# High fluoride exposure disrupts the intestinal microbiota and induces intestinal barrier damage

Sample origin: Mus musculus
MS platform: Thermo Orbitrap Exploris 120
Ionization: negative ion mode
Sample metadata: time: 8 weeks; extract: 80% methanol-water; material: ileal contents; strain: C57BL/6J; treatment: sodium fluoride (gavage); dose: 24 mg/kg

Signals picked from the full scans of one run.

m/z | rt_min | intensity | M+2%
482.2938 | 5.25 | 2.8e6 | 5
487.3061 | 5.25 | 6.8e5 | -
441.3002 | 5.25 | 5.6e5 | -
413.1629 | 5.25 | 5.0e5 | -
116.9317 | 5.25 | 4.6e5 | -
115.9205 | 5.26 | 3.7e6 | -
361.2223 | 5.27 | 2.1e6 | -
451.2693 | 5.27 | 2.6e6 | -
375.2379 | 5.27 | 6.2e5 | -
391.2847 | 5.27 | 5.9e5 | -
458.2871 | 5.28 | 1.1e6 | -
663.3378 | 5.28 | 5.7e5 | -
117.9284 | 5.28 | 3.2e6 | -
194.0819 | 5.28 | 2.3e6 | -
388.3059 | 5.28 | 1.5e6 | -
378.2771 | 5.28 | 1.1e6 | 31
538.3197 | 5.29 | 2.2e6 | -
354.2641 | 5.29 | 1.2e6 | -
561.3062 | 5.29 | 6.3e5 | -
529.3160 | 5.29 | 5.5e5 | -
115.9205 | 5.30 | 3.8e6 | -
437.2904 | 5.30 | 2.1e6 | 5
483.3132 | 5.30 | 9.6e5 | -
333.2065 | 5.30 | 6.6e5 | -
583.3481 | 5.30 | 4.5e5 | -
112.9854 | 5.30 | 1.2e6 | -
536.3373 | 5.30 | 5.5e5 | -
645.3271 | 5.31 | 9.9e5 | -
410.1757 | 5.31 | 5.7e5 | -
485.2901 | 5.31 | 4.2e5 | -
468.3325 | 5.31 | 6.9e5 | -
553.3015 | 5.31 | 7.4e5 | -
537.3063 | 5.31 | 6.9e5 | -
560.2316 | 5.32 | 4.2e5 | -
460.3060 | 5.32 | 3.3e6 | 7
607.3478 | 5.32 | 9.0e5 | -
345.2096 | 5.32 | 7.1e5 | -
385.2586 | 5.32 | 5.7e5 | -
266.1029 | 5.32 | 4.9e5 | -
619.3841 | 5.32 | 4.2e5 | -
401.2651 | 5.32 | 4.2e5 | -
300.1235 | 5.33 | 1.0e6 | -
325.1836 | 5.33 | 1.2e6 | -
649.3587 | 5.33 | 8.7e5 | -
425.2451 | 5.33 | 5.7e5 | 28
361.2375 | 5.34 | 6.8e5 | -
347.1984 | 5.34 | 1.4e6 | 27
811.3957 | 5.34 | 4.5e5 | -
411.1472 | 5.35 | 9.0e5 | -
411.2379 | 5.35 | 7.7e5 | -
795.3100 | 5.35 | 5.8e5 | 16
307.1908 | 5.35 | 4.2e5 | -
723.3797 | 5.35 | 3.4e6 | 11
438.2618 | 5.35 | 2.0e6 | -
469.2955 | 5.35 | 1.2e6 | -
383.3271 | 5.35 | 5.9e5 | -
471.3109 | 5.36 | 3.9e6 | -
445.2951 | 5.36 | 5.6e5 | -
279.1597 | 5.37 | 1.2e6 | -
498.1905 | 5.38 | 1.1e6 | 12
733.2888 | 5.38 | 7.5e5 | 19
199.8507 | 5.38 | 5.8e5 | -
578.3262 | 5.39 | 2.2e6 | -
249.1492 | 5.39 | 8.4e5 | -
639.4105 | 5.40 | 1.9e6 | 7
476.2779 | 5.40 | 5.8e5 | -
497.2937 | 5.40 | 5.0e5 | -
487.3266 | 5.40 | 2.9e6 | -
359.2218 | 5.40 | 2.3e6 | -
315.2535 | 5.40 | 6.5e5 | -
623.4154 | 5.40 | 4.5e5 | -
339.1655 | 5.41 | 1.1e6 | -
492.2781 | 5.41 | 9.4e5 | -
444.3323 | 5.41 | 8.2e5 | -
564.3300 | 5.41 | 1.1e6 | -
297.2065 | 5.41 | 4.5e5 | -
697.3194 | 5.41 | 4.5e5 | -
469.2953 | 5.42 | 1.3e6 | -
309.2065 | 5.42 | 2.5e6 | -
447.3106 | 5.42 | 9.8e5 | -
665.3091 | 5.42 | 6.0e5 | 39
70.0379 | 5.42 | 4.2e5 | -
442.2913 | 5.42 | 4.2e5 | -
285.2066 | 5.43 | 1.5e6 | -
493.3159 | 5.43 | 1.1e6 | -
87.1759 | 5.43 | 4.6e5 | -
117.9284 | 5.43 | 3.5e6 | -
509.2881 | 5.43 | 5.5e5 | -
839.6022 | 5.43 | 5.1e5 | -
537.2147 | 5.43 | 4.4e5 | -
723.3796 | 5.44 | 2.4e6 | 12
805.5583 | 5.44 | 2.0e6 | 17
509.2203 | 5.44 | 1.9e6 | 8
427.2610 | 5.44 | 1.8e6 | 34
87.0649 | 5.44 | 1.6e6 | -
539.2152 | 5.44 | 1.1e6 | -
819.5547 | 5.44 | 9.0e5 | 58
87.1764 | 5.44 | 8.2e5 | -
520.3016 | 5.44 | 7.3e5 | -
541.3402 | 5.44 | 6.3e5 | -
795.3104 | 5.44 | 5.0e5 | -
87.0635 | 5.44 | 4.3e5 | -
400.2154 | 5.44 | 2.5e6 | -
459.2719 | 5.44 | 1.6e6 | -
591.1349 | 5.44 | 1.1e6 | 12
492.7624 | 5.44 | 1.0e6 | -
510.1840 | 5.44 | 9.3e5 | 34
552.1263 | 5.44 | 7.7e5 | 79
214.8589 | 5.44 | 6.6e5 | -
474.2619 | 5.45 | 1.4e6 | -
781.5606 | 5.45 | 7.8e5 | -
541.2089 | 5.45 | 4.9e5 | -
907.5951 | 5.45 | 4.2e5 | -
335.2221 | 5.45 | 1.4e6 | -
422.2570 | 5.45 | 5.7e5 | -
439.3639 | 5.45 | 4.4e5 | -
117.9284 | 5.46 | 3.7e6 | -
539.3220 | 5.47 | 1.1e6 | -
733.2884 | 5.47 | 6.1e5 | 19
476.2776 | 5.47 | 2.3e6 | -
527.2670 | 5.47 | 4.7e5 | -
609.3634 | 5.48 | 2.8e6 | 10
538.3527 | 5.48 | 1.5e6 | -
787.3957 | 5.48 | 6.1e5 | -
485.3265 | 5.48 | 5.9e5 | -
636.2601 | 5.49 | 6.0e5 | -
371.2542 | 5.49 | 2.3e6 | -
471.1794 | 5.49 | 5.9e5 | -
315.2534 | 5.50 | 2.7e6 | -
91.0035 | 5.50 | 3.4e6 | -
910.6167 | 5.50 | 4.9e5 | -
87.0644 | 5.50 | 4.4e5 | -
552.1264 | 5.51 | 9.0e5 | 83
969.6653 | 5.51 | 8.3e5 | 22
699.3794 | 5.51 | 7.1e5 | -
449.2423 | 5.51 | 5.0e5 | -
438.1982 | 5.51 | 5.0e5 | -
471.3109 | 5.51 | 4.9e5 | -
459.2718 | 5.51 | 2.2e6 | -
819.5538 | 5.51 | 1.7e6 | 44
677.2987 | 5.51 | 1.0e6 | -
87.0649 | 5.51 | 9.4e5 | -
510.1845 | 5.51 | 9.2e5 | 37
492.7623 | 5.51 | 7.8e5 | -
520.3020 | 5.51 | 6.7e5 | -
454.2790 | 5.51 | 6.6e5 | -
685.5037 | 5.51 | 6.2e5 | -
509.2203 | 5.52 | 3.0e6 | 10
805.5581 | 5.52 | 1.3e6 | 23
701.4986 | 5.52 | 1.1e6 | 18
591.1351 | 5.52 | 1.1e6 | -
591.3529 | 5.52 | 9.1e5 | -
592.1371 | 5.52 | 7.3e5 | -
392.2623 | 5.52 | 4.8e5 | -
181.0714 | 5.52 | 4.3e5 | -
389.2687 | 5.52 | 2.7e6 | -
781.5608 | 5.52 | 1.4e6 | -
539.2150 | 5.52 | 9.4e5 | 38
531.2027 | 5.52 | 6.7e5 | -
595.3843 | 5.52 | 5.3e5 | -
425.2449 | 5.52 | 4.9e5 | -
345.1827 | 5.52 | 4.2e5 | -
435.2743 | 5.53 | 2.5e6 | -
460.2750 | 5.53 | 5.9e5 | -
405.2768 | 5.53 | 5.3e5 | -
91.0035 | 5.54 | 3.1e6 | -
623.3791 | 5.54 | 4.5e5 | -
515.2059 | 5.55 | 1.9e6 | 10
295.1397 | 5.55 | 1.0e6 | -
337.2379 | 5.55 | 5.0e5 | -
419.2559 | 5.55 | 4.8e5 | -
391.2602 | 5.55 | 6.9e5 | -
318.2055 | 5.55 | 4.9e5 | -
494.3605 | 5.56 | 1.2e6 | -
615.3167 | 5.56 | 8.4e5 | -
317.2116 | 5.57 | 2.1e6 | -
501.3214 | 5.57 | 2.0e6 | 7
504.3686 | 5.58 | 1.2e6 | -
540.3315 | 5.58 | 2.0e6 | -
638.2780 | 5.58 | 4.6e5 | -
538.3530 | 5.59 | 3.3e6 | 6
649.3432 | 5.59 | 1.6e6 | 10
762.5723 | 5.59 | 6.0e5 | -
341.3052 | 5.59 | 5.3e5 | -
495.3321 | 5.60 | 9.7e5 | -
389.2537 | 5.60 | 8.2e5 | -
449.3264 | 5.60 | 8.0e5 | -
619.4205 | 5.60 | 6.6e5 | -
101.9335 | 5.60 | 2.6e6 | -
418.2954 | 5.60 | 1.6e6 | -
411.1472 | 5.60 | 6.0e5 | 27
428.2834 | 5.61 | 6.7e5 | -
611.3789 | 5.61 | 5.2e5 | -
419.1576 | 5.61 | 4.8e5 | 43
371.1521 | 5.61 | 1.2e6 | -
647.3430 | 5.61 | 9.6e5 | -
384.3110 | 5.61 | 6.7e5 | -
390.1262 | 5.61 | 4.5e5 | -
623.3793 | 5.62 | 1.5e6 | 11
771.3099 | 5.62 | 8.5e5 | 16
